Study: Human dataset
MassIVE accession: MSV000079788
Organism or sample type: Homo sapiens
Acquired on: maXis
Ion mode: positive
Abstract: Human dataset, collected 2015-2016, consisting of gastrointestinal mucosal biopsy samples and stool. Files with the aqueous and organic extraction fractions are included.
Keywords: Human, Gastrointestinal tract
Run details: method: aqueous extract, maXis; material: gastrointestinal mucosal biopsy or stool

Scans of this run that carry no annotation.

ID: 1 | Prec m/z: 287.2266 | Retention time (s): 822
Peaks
105.064 | 215
105.078 | 140
115.048 | 204
115.986 | 140
118.067 | 171
119.081 | 369
131.076 | 140
135.078 | 242
135.110 | 348
137.095 | 152
137.134 | 140
147.111 | 269
157.095 | 190
160.121 | 140
161.091 | 300
163.017 | 156
163.138 | 154
164.066 | 148
165.122 | 167
175.139 | 142
194.860 | 434
196.118 | 171
199.142 | 225
201.114 | 211
201.164 | 144
203.185 | 165
204.144 | 177
227.877 | 154
228.886 | 394
235.882 | 177
238.870 | 179
243.171 | 146
279.900 | 167
285.210 | 450
285.305 | 192
287.225 | 999
$$$$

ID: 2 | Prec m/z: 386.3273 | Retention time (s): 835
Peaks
95.081 | 75
97.059 | 64
97.096 | 67
129.964 | 73
141.919 | 82
142.116 | 78
149.141 | 74
153.124 | 73
163.954 | 78
164.077 | 73
165.158 | 66
174.086 | 71
180.061 | 82
184.848 | 81
193.150 | 78
205.142 | 69
205.182 | 79
209.110 | 77
212.141 | 65
215.878 | 71
233.135 | 74
251.085 | 64
271.114 | 67
273.134 | 82
273.209 | 70
275.801 | 85
303.288 | 131
308.946 | 66
327.090 | 65
328.799 | 65
338.324 | 83
345.182 | 65
356.289 | 73
370.284 | 79
371.309 | 102
386.329 | 999
$$$$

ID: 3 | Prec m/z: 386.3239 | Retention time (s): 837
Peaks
93.065 | 122
99.041 | 94
107.085 | 115
117.957 | 112
121.012 | 125
121.099 | 96
123.032 | 94
129.968 | 96
135.112 | 105
139.068 | 91
149.015 | 94
151.106 | 89
151.138 | 105
158.956 | 113
163.146 | 94
179.144 | 94
183.095 | 101
191.094 | 101
234.228 | 110
251.135 | 93
254.238 | 98
258.104 | 106
259.997 | 94
263.922 | 96
268.795 | 96
269.189 | 100
287.115 | 98
303.291 | 139
305.233 | 91
326.152 | 106
327.212 | 93
343.205 | 144
360.134 | 91
369.241 | 110
372.283 | 106
386.326 | 999
$$$$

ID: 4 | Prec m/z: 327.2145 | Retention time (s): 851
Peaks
99.076 | 87
102.092 | 87
117.953 | 100
122.039 | 86
126.958 | 83
140.992 | 83
156.141 | 94
167.081 | 91
170.978 | 104
173.051 | 88
173.095 | 79
177.095 | 77
185.085 | 95
192.852 | 76
198.119 | 81
198.968 | 90
202.859 | 93
210.876 | 122
215.879 | 86
217.867 | 118
220.856 | 73
225.169 | 73
228.885 | 84
233.886 | 112
238.872 | 76
240.859 | 74
251.159 | 77
256.282 | 87
261.883 | 79
264.083 | 79
280.897 | 100
283.103 | 73
285.284 | 79
296.201 | 74
325.201 | 84
327.214 | 999
$$$$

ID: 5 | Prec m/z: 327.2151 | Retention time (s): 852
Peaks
95.079 | 88
116.047 | 74
116.967 | 65
117.954 | 65
121.024 | 64
133.058 | 66
134.101 | 74
141.034 | 69
141.067 | 64
155.100 | 88
156.119 | 71
171.074 | 76
174.856 | 68
185.093 | 64
192.869 | 164
200.107 | 94
202.199 | 64
208.078 | 89
215.880 | 222
220.864 | 66
228.885 | 79
230.856 | 165
233.891 | 174
234.890 | 64
238.860 | 90
239.076 | 64
239.861 | 83
254.900 | 84
257.171 | 68
285.294 | 76
297.156 | 68
307.207 | 83
309.173 | 73
313.176 | 64
325.201 | 114
327.215 | 999
$$$$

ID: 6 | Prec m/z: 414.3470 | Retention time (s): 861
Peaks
116.053 | 81
119.077 | 123
137.066 | 76
139.098 | 86
149.089 | 97
159.108 | 102
163.066 | 86
184.992 | 78
186.162 | 104
197.073 | 75
234.022 | 78
235.889 | 76
243.295 | 76
244.148 | 73
255.966 | 84
259.299 | 107
268.199 | 94
275.257 | 73
293.104 | 110
299.144 | 81
313.124 | 80
331.166 | 141
333.316 | 106
339.953 | 80
349.296 | 97
368.301 | 109
370.237 | 75
371.244 | 89
377.312 | 78
395.261 | 88
397.260 | 80
399.326 | 184
412.243 | 88
412.292 | 89
412.336 | 130
414.347 | 999
$$$$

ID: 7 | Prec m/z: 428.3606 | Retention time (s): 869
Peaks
105.028 | 63
109.092 | 58
125.058 | 67
128.106 | 61
131.971 | 72
132.108 | 49
135.108 | 72
147.105 | 53
155.004 | 94
156.995 | 66
177.044 | 54
202.981 | 56
206.842 | 68
213.115 | 61
217.024 | 49
233.088 | 65
235.068 | 71
235.180 | 83
243.086 | 68
253.060 | 49
258.154 | 60
259.081 | 59
268.133 | 61
280.267 | 84
282.084 | 71
301.157 | 63
327.210 | 61
338.195 | 65
340.329 | 65
353.109 | 74
411.269 | 95
414.342 | 49
425.347 | 63
426.265 | 69
426.341 | 50
428.359 | 999
$$$$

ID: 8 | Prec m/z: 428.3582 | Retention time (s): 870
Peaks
120.962 | 57
135.074 | 42
155.993 | 40
158.959 | 52
161.080 | 39
164.903 | 51
172.976 | 41
175.139 | 44
176.977 | 62
186.090 | 51
195.110 | 56
207.137 | 44
217.015 | 45
246.179 | 39
251.065 | 44
271.070 | 52
273.168 | 58
293.096 | 49
319.141 | 43
321.297 | 47
322.788 | 43
327.208 | 42
338.114 | 43
338.315 | 44
340.223 | 54
344.950 | 44
345.249 | 59
345.286 | 41
349.161 | 54
384.254 | 52
410.753 | 52
411.261 | 43
412.321 | 57
425.293 | 50
426.352 | 102
428.359 | 999
$$$$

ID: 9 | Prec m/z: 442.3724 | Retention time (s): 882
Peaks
109.096 | 73
140.057 | 51
153.011 | 60
169.138 | 52
180.858 | 72
195.003 | 64
195.101 | 45
199.054 | 61
199.136 | 62
201.025 | 53
227.087 | 53
227.111 | 40
248.018 | 60
255.039 | 38
268.799 | 52
271.124 | 55
273.167 | 58
299.135 | 51
305.313 | 45
315.101 | 51
315.165 | 44
327.196 | 88
341.183 | 69
343.183 | 51
349.300 | 76
355.176 | 51
357.186 | 55
359.109 | 57
373.211 | 44
374.034 | 48
384.925 | 66
394.389 | 51
401.116 | 65
401.196 | 55
412.038 | 58
442.373 | 999
$$$$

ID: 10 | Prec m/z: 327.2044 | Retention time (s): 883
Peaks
115.957 | 88
117.950 | 57
119.073 | 63
149.116 | 65
158.948 | 72
159.071 | 66
175.096 | 83
176.952 | 68
181.088 | 61
186.002 | 64
192.861 | 68
198.006 | 82
210.870 | 118
212.861 | 57
215.873 | 149
220.849 | 56
227.008 | 56
229.871 | 56
230.843 | 57
230.873 | 76
233.879 | 64
234.880 | 62
235.875 | 67
238.860 | 93
239.139 | 61
240.161 | 62
243.864 | 94
244.872 | 62
251.887 | 59
256.241 | 66
261.092 | 63
271.896 | 62
315.149 | 62
325.177 | 69
325.198 | 92
327.204 | 999
$$$$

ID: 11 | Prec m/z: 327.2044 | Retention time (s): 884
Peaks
109.058 | 116
116.963 | 116
117.944 | 97
118.954 | 90
126.962 | 132
132.983 | 129
140.966 | 120
145.087 | 89
149.021 | 106
149.089 | 129
150.020 | 90
153.017 | 130
168.128 | 90
175.014 | 97
176.881 | 97
181.079 | 96
182.981 | 92
194.853 | 123
195.852 | 115
210.109 | 99
212.863 | 97
215.869 | 92
217.870 | 132
220.850 | 99
230.843 | 92
233.883 | 196
235.873 | 111
238.862 | 90
240.849 | 160
245.868 | 118
261.882 | 116
267.177 | 101
273.011 | 92
281.137 | 94
325.186 | 97
327.203 | 999
$$$$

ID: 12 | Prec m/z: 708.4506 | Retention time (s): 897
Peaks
133.083 | 58
195.109 | 39
204.970 | 48
236.040 | 39
291.202 | 54
383.111 | 71
409.124 | 38
423.754 | 40
435.156 | 42
439.169 | 59
439.300 | 43
440.166 | 88
441.183 | 45
495.224 | 557
496.230 | 133
497.231 | 46
497.271 | 43
523.152 | 44
545.331 | 43
550.874 | 38
551.283 | 999
552.286 | 371
553.276 | 61
566.447 | 43
607.340 | 721
607.447 | 54
608.278 | 38
608.341 | 349
609.341 | 89
616.429 | 39
661.388 | 42
663.322 | 41
663.398 | 621
664.402 | 271
665.400 | 139
706.418 | 38
$$$$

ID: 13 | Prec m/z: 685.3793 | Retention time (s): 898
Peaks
184.866 | 47
190.886 | 64
255.029 | 64
267.081 | 69
290.968 | 98
305.097 | 70
312.917 | 59
315.168 | 58
321.216 | 87
350.999 | 53
364.366 | 64
373.180 | 52
395.229 | 76
401.119 | 94
411.028 | 101
425.093 | 64
450.274 | 66
452.432 | 92
486.672 | 108
494.977 | 52
495.212 | 66
496.216 | 50
497.226 | 62
517.091 | 69
519.208 | 73
561.298 | 59
568.915 | 72
609.348 | 47
652.376 | 55
683.312 | 72
683.371 | 111
685.379 | 999
$$$$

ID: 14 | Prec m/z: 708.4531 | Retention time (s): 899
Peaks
117.062 | 57
218.058 | 54
223.115 | 52
291.214 | 84
314.981 | 63
315.758 | 76
349.174 | 59
383.118 | 101
384.110 | 55
385.939 | 74
439.164 | 213
440.166 | 78
455.155 | 95
494.920 | 82
495.222 | 934
495.575 | 74
496.228 | 315
496.292 | 54
497.238 | 54
550.506 | 57
551.282 | 858
552.281 | 400
553.289 | 111
607.213 | 62
607.340 | 999
607.424 | 60
608.344 | 461
609.245 | 54
609.342 | 104
662.468 | 58
663.401 | 688
664.285 | 55
664.405 | 239
664.506 | 53
665.412 | 72
665.419 | 129
$$$$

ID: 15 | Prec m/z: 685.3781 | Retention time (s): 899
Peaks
158.954 | 82
172.104 | 62
180.854 | 60
190.885 | 245
192.875 | 96
214.079 | 96
229.978 | 101
279.096 | 55
315.172 | 55
330.940 | 57
333.142 | 92
340.929 | 67
344.188 | 103
347.197 | 66
354.962 | 90
365.099 | 89
377.717 | 53
407.125 | 83
418.733 | 60
451.059 | 75
517.259 | 80
519.241 | 117
520.224 | 73
521.363 | 66
552.293 | 78
608.348 | 57
621.270 | 89
625.354 | 60
629.472 | 80
637.406 | 75
638.108 | 69
665.402 | 55
674.891 | 87
683.302 | 69
683.370 | 128
685.380 | 999
$$$$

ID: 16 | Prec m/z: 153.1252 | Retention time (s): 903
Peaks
95.054 | 65
96.093 | 98
99.078 | 62
111.086 | 105
113.096 | 64
125.097 | 108
126.103 | 120
135.039 | 69
136.078 | 46
137.090 | 90
138.098 | 80
151.111 | 66
153.125 | 999
$$$$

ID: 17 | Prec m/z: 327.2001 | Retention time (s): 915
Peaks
115.956 | 239
118.963 | 136
124.088 | 93
150.016 | 144
158.945 | 217
166.888 | 97
177.045 | 128
187.205 | 140
197.101 | 105
201.137 | 97
201.871 | 105
202.847 | 112
205.109 | 109
215.097 | 114
215.870 | 101
217.846 | 116
217.875 | 112
220.850 | 229
228.869 | 237
230.849 | 194
232.848 | 95
233.881 | 217
235.871 | 155
238.858 | 111
242.136 | 95
244.869 | 144
245.856 | 116
246.882 | 124
253.879 | 97
257.733 | 95
263.870 | 93
285.157 | 103
312.174 | 95
325.106 | 105
325.184 | 142
327.201 | 999
$$$$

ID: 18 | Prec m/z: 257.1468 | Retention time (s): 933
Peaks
117.952 | 80
119.942 | 97
126.955 | 99
134.067 | 95
137.975 | 93
139.044 | 118
152.050 | 87
153.036 | 95
154.042 | 99
157.959 | 97
167.049 | 235
168.060 | 413
169.046 | 95
172.846 | 74
181.158 | 114
182.086 | 82
188.103 | 76
193.996 | 100
194.076 | 154
199.118 | 80
201.156 | 78
211.873 | 89
213.099 | 125
214.112 | 136
216.094 | 82
221.138 | 108
227.110 | 85
233.972 | 87
238.116 | 74
239.004 | 87
239.137 | 999
240.146 | 87
241.137 | 104
241.768 | 85
242.148 | 99
255.179 | 91
$$$$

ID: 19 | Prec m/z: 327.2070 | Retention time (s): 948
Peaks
98.956 | 117
100.952 | 101
118.957 | 92
126.959 | 112
135.105 | 98
137.121 | 119
151.141 | 99
156.125 | 96
158.984 | 110
187.027 | 137
190.128 | 98
192.869 | 140
192.895 | 90
194.854 | 169
198.117 | 92
210.874 | 110
212.860 | 89
214.870 | 101
216.884 | 124
228.876 | 92
229.882 | 131
231.849 | 98
233.885 | 202
235.879 | 185
243.867 | 151
245.886 | 89
256.856 | 92
261.882 | 145
263.857 | 110
265.017 | 101
279.878 | 90
283.087 | 119
285.204 | 114
294.159 | 101
325.193 | 298
327.208 | 999
$$$$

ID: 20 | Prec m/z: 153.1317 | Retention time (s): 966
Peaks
50.949 | 58
70.036 | 71
96.077 | 71
97.076 | 65
98.077 | 80
108.067 | 47
109.070 | 52
111.089 | 45
112.109 | 61
112.904 | 56
114.032 | 42
121.070 | 75
122.063 | 51
125.104 | 153
126.104 | 83
136.090 | 51
153.132 | 999
$$$$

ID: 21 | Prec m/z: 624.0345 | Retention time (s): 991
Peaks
269.937 | 13
287.943 | 13
289.944 | 13
290.926 | 14
331.952 | 17
351.958 | 14
353.952 | 11
393.969 | 37
413.977 | 23
415.972 | 21
455.985 | 32
475.992 | 18
477.989 | 59
540.005 | 134
541.006 | 18
558.016 | 40
622.030 | 999
624.033 | 20
$$$$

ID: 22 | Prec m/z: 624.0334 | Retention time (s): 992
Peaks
269.932 | 13
289.942 | 17
290.928 | 15
291.935 | 12
331.953 | 23
351.958 | 12
352.941 | 11
353.956 | 12
373.964 | 10
393.970 | 42
395.968 | 13
413.976 | 25
415.971 | 31
455.985 | 35
457.982 | 16
475.992 | 44
477.990 | 62
478.985 | 10
540.007 | 146
541.005 | 24
558.015 | 65
622.029 | 999
624.032 | 23
$$$$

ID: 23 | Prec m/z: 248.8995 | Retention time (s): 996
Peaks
45.012 | 125
98.115 | 116
111.110 | 101
112.913 | 105
113.963 | 192
114.963 | 123
115.959 | 999
117.959 | 94
124.085 | 210
128.888 | 142
133.969 | 381
134.100 | 112
149.064 | 112
156.886 | 105
156.973 | 123
156.993 | 101
159.007 | 98
162.082 | 103
165.923 | 230
167.915 | 162
168.925 | 111
169.923 | 111
174.899 | 159
176.925 | 120
180.896 | 109
183.137 | 105
190.925 | 96
191.898 | 94
192.914 | 105
201.973 | 103
203.937 | 159
207.871 | 100
208.876 | 98
212.908 | 96
222.927 | 111
232.927 | 94
$$$$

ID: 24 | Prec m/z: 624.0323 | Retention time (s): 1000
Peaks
125.991 | 18
269.936 | 13
289.943 | 14
331.952 | 18
351.960 | 14
353.957 | 12
391.970 | 10
393.970 | 36
413.977 | 19
415.972 | 23
455.987 | 30
457.983 | 10
475.992 | 29
477.987 | 55
540.005 | 131
541.009 | 21
558.016 | 52
622.029 | 999
624.035 | 28
$$$$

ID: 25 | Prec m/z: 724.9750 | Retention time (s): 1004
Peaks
110.075 | 131
141.101 | 118
152.061 | 125
155.086 | 118
173.091 | 159
247.103 | 127
248.905 | 227
264.870 | 175
282.840 | 124
282.884 | 115
313.966 | 131
317.998 | 129
323.080 | 120
334.171 | 118
376.859 | 147
413.883 | 116
416.796 | 115
582.020 | 233
622.022 | 156
637.945 | 158
656.538 | 118
656.650 | 115
661.907 | 124
681.953 | 295
683.954 | 199
685.944 | 136
699.760 | 115
701.957 | 999
702.457 | 129
702.937 | 154
702.981 | 115
703.958 | 444
704.943 | 188
711.960 | 263
712.960 | 115
724.971 | 251
$$$$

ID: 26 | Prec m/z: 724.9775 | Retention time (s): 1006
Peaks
120.084 | 103
122.853 | 115
156.896 | 103
188.013 | 89
219.004 | 92
232.900 | 93
236.832 | 99
244.119 | 92
246.869 | 96
336.806 | 92
349.859 | 101
392.803 | 146
396.032 | 89
449.750 | 90
478.193 | 115
479.729 | 110
498.983 | 92
516.156 | 96
532.680 | 98
540.790 | 92
563.998 | 107
582.014 | 145
623.015 | 126
645.355 | 92
657.694 | 93
663.966 | 140
681.957 | 301
683.944 | 255
686.984 | 126
701.959 | 999
702.954 | 235
703.956 | 654
704.030 | 107
711.966 | 182
713.886 | 120
713.956 | 225
$$$$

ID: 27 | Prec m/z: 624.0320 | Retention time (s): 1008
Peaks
289.943 | 11
290.927 | 14
331.953 | 27
351.958 | 13
393.970 | 39
413.976 | 24
415.972 | 28
455.985 | 25
457.979 | 11
475.995 | 32
477.986 | 64
478.988 | 12
540.005 | 136
541.007 | 22
558.016 | 43
622.029 | 999
624.030 | 22
$$$$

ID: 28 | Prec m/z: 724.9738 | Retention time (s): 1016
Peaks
152.054 | 94
160.968 | 89
288.801 | 83
329.085 | 72
391.721 | 75
404.930 | 89
408.788 | 76
448.797 | 80
472.732 | 66
514.392 | 80
520.265 | 75
554.680 | 69
568.724 | 82
578.282 | 76
579.148 | 70
582.015 | 93
598.708 | 95
611.032 | 72
634.023 | 94
640.968 | 67
642.339 | 67
643.937 | 80
646.335 | 73
657.679 | 71
663.949 | 78
681.950 | 200
683.866 | 97
683.960 | 136
685.960 | 73
701.957 | 999
702.965 | 168
703.962 | 300
711.947 | 192
712.966 | 82
713.968 | 87
724.975 | 93
$$$$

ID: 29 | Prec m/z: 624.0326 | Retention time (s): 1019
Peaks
290.926 | 11
331.953 | 20
333.949 | 11
351.961 | 10
373.963 | 11
393.969 | 34
413.974 | 17
415.972 | 21
455.987 | 33
475.994 | 29
477.990 | 46
540.005 | 120
541.008 | 12
558.014 | 41
622.029 | 999
624.030 | 23
$$$$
